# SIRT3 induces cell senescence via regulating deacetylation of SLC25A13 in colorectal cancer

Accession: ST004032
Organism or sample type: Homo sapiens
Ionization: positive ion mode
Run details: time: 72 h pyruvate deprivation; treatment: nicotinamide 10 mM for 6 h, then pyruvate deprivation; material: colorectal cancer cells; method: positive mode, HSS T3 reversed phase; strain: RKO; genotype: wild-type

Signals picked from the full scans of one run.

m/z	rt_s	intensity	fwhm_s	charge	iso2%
84.0116	64	1.1e6	7	-	-
188.0759	64	1.0e6	6	-	-
83.0148	64	1.0e6	7	-	-
394.8460	64	9.8e5	6	-	-
201.0962	64	8.8e5	6	-	-
193.0548	64	8.6e5	5	-	-
177.0235	64	7.1e5	6	-	-
317.8987	64	6.0e5	5	-	-
261.0292	64	5.9e5	4	-	-
185.0650	64	5.2e5	6	-	-
203.0754	64	5.2e5	6	-	-
231.0338	64	5.0e5	7	-	-
120.0322	64	4.8e5	6	-	-
170.0290	64	4.8e5	6	-	-
187.0807	64	4.4e5	6	-	-
91.0449	64	4.2e5	8	-	-
135.0496	64	4.2e5	6	-	-
141.0502	64	4.1e5	3	-	-
258.9883	64	3.6e5	4	-	-
109.5967	64	3.6e5	6	-	-
177.0419	64	3.2e5	5	-	-
190.9873	64	3.0e5	5	-	-
143.0184	64	2.9e5	4	-	-
184.0447	64	2.7e5	4	-	-
89.1075	65	3.6e6	10	-	-
241.9983	65	3.4e6	5	1	24
177.0600	65	1.8e6	14	-	-
133.9985	65	1.5e6	8	-	-
77.0087	65	1.2e6	7	-	-
87.5344	65	4.7e5	6	-	-
189.0235	65	4.1e5	6	-	-
208.9538	65	3.8e5	3	-	-
160.0447	65	3.7e5	7	-	-
286.9568	65	3.6e5	4	-	-
186.0603	65	3.6e5	5	-	-
132.0137	65	2.7e5	6	-	-
112.1119	65	2.6e6	14	-	-
133.0966	65	1.5e6	9	-	-
124.0390	66	1.2e6	5	-	-
215.0868	66	5.7e5	5	-	-
203.2221	67	2.2e6	10	-	-
318.9356	67	1.8e6	4	-	-
268.9590	67	1.7e6	3	-	-
225.9135	67	1.6e6	5	-	-
154.9794	67	1.6e6	6	-	-
253.9082	67	1.5e6	5	-	-
386.9225	67	1.3e6	4	-	-
522.8970	67	1.1e6	4	-	-
454.9097	67	1.1e6	4	-	-
658.8702	67	1.0e6	5	-	-
590.8833	67	1.0e6	4	-	-
349.8900	67	5.8e5	3	-	-
177.9953	67	5.2e5	4	-	-
168.0760	67	5.1e5	6	-	-
147.1615	67	4.4e5	9	-	-
206.9535	68	1.3e6	5	-	-
205.9563	68	1.1e6	5	-	-
726.8573	68	9.2e5	5	-	-
361.8874	68	6.4e5	4	-	-
136.9690	68	6.2e5	4	-	-
389.8821	68	5.4e5	3	-	-
930.8183	68	4.0e5	5	-	-
243.9402	68	3.8e5	5	-	-
281.9030	68	3.8e5	3	-	-
147.1678	69	2.7e6	10	-	-
218.1852	69	1.2e6	10	-	-
211.0931	69	5.6e5	10	-	-
167.0670	69	5.2e5	9	-	-
197.0776	69	4.0e5	6	-	-
321.8953	69	3.8e5	3	-	-
195.0618	69	3.8e5	7	-	-
379.9143	69	3.0e5	4	-	-
544.8912	70	4.4e6	6	1	-
612.8780	70	4.1e6	5	1	-
680.8649	70	4.0e6	5	1	19
748.8519	70	3.2e6	5	1	18
816.8388	70	2.6e6	5	1	22
83.0218	70	2.5e6	11	-	-
884.8260	70	2.3e6	5	1	-
623.8751	70	1.8e6	4	1	-
90.9788	70	1.7e6	4	-	-
166.0466	70	1.1e6	10	-	-
288.9165	70	1.0e6	5	-	-
567.3873	70	9.4e5	4	-	-
124.0729	70	8.1e5	8	-	-
555.8883	70	7.8e5	4	-	-
168.1463	70	7.7e5	7	-	-
861.8303	70	7.5e5	4	1	-
140.0311	70	7.4e5	10	-	-
160.9675	70	6.5e5	4	-	-
597.8684	70	5.7e5	4	-	-
92.9810	70	5.6e5	7	-	-
154.0468	70	5.5e5	11	-	-
82.0266	70	5.0e5	7	-	-
187.0568	70	4.5e5	5	-	-
692.8285	70	4.5e5	5	-	-
183.0619	70	4.3e5	10	-	-
182.0780	70	4.1e5	9	-	-
173.0776	70	4.0e5	10	-	-
141.0151	70	3.9e5	4	-	-
